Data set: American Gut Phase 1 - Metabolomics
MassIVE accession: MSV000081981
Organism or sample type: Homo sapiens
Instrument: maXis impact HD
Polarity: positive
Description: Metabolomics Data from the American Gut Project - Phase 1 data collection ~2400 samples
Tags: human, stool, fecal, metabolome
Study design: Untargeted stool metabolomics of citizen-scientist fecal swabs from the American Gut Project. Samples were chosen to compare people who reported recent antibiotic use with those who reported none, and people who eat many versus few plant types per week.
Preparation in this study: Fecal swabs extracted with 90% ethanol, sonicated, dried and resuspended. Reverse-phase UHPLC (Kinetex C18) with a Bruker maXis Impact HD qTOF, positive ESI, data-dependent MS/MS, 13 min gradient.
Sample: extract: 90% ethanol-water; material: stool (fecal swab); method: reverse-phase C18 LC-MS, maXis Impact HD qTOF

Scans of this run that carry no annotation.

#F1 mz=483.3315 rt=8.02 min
• 81.032/26
• 97.103/29
• 111.118/18
• 115.114/10
• 173.169/12
• 175.134/22
• 185.134/11
• 311.295/29
• 312.293/16
• 317.093/10
• 321.730/10
• 463.423/10
• 481.326/11
• 483.329/100

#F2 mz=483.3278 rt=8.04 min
• 85.016/8
• 87.040/8
• 95.086/19
• 97.101/13
• 119.084/10
• 155.178/9
• 227.208/17
• 303.225/9
• 311.286/19
• 464.287/8
• 480.541/8
• 481.343/17
• 481.586/15
• 483.325/100

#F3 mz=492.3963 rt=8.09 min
• 89.059/7
• 147.061/4
• 155.101/9
• 177.112/5
• 209.098/4
• 283.257/5
• 311.292/100
• 312.299/19
• 427.119/4
• 457.349/7
• 458.351/4
• 487.274/4
• 490.438/4
• 492.395/4

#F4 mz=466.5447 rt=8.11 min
• 98.970/64
• 119.081/95
• 133.086/67
• 147.119/76
• 177.109/67
• 178.003/67
• 211.149/62
• 213.170/64
• 215.181/100
• 226.979/74
• 341.284/67
• 356.202/95
• 377.756/81
• 463.152/64

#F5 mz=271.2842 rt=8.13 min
• 85.103/100
• 154.004/46

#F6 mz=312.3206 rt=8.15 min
• 83.088/98
• 85.102/93
• 88.076/100
• 108.095/79
• 121.102/63
• 187.154/79
• 223.169/77
• 249.261/70
• 267.150/58
• 270.230/58
• 270.289/100
• 271.284/84
• 310.247/86
• 310.316/63

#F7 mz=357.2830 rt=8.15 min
• 83.085/10
• 117.074/7
• 121.102/6
• 147.118/6
• 163.147/8
• 173.102/5
• 175.148/7
• 195.135/6
• 208.140/9
• 211.151/8
• 270.339/6
• 275.201/6
• 355.312/7
• 357.279/100

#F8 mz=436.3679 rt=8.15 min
• 98.984/100
• 116.995/5
• 158.975/4
• 169.036/4
• 170.980/3
• 203.183/3
• 214.250/4
• 233.995/4
• 267.173/4
• 340.126/4
• 434.287/4
• 434.319/3

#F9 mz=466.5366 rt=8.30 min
• 81.068/75
• 126.021/100
• 133.085/54
• 135.116/51
• 153.140/63
• 155.100/63
• 178.139/59
• 215.238/46
• 265.173/49
• 299.078/81
• 300.065/58
• 326.337/56
• 332.181/70
• 408.504/58

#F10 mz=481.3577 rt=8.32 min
• 85.102/100
• 89.061/47
• 97.104/49
• 123.123/71
• 127.146/81
• 195.212/80
• 199.089/54
• 277.188/59
• 340.268/44
• 408.339/56
• 466.509/46
• 478.498/53
• 479.150/53
• 479.330/90

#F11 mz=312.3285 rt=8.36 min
• 119.086/6
• 147.120/5
• 148.091/6
• 176.076/10
• 240.155/8
• 256.069/8
• 268.293/20
• 270.275/10
• 277.279/8
• 286.951/8
• 293.207/7
• 308.907/4
• 310.312/22
• 312.325/100

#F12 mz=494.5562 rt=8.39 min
• 97.099/30
• 98.983/100
• 111.116/34
• 116.993/29
• 183.208/30
• 211.205/39
• 229.042/40
• 237.111/31
• 261.251/32
• 268.302/34
• 305.129/34
• 341.106/43
• 418.234/41
• 421.940/57
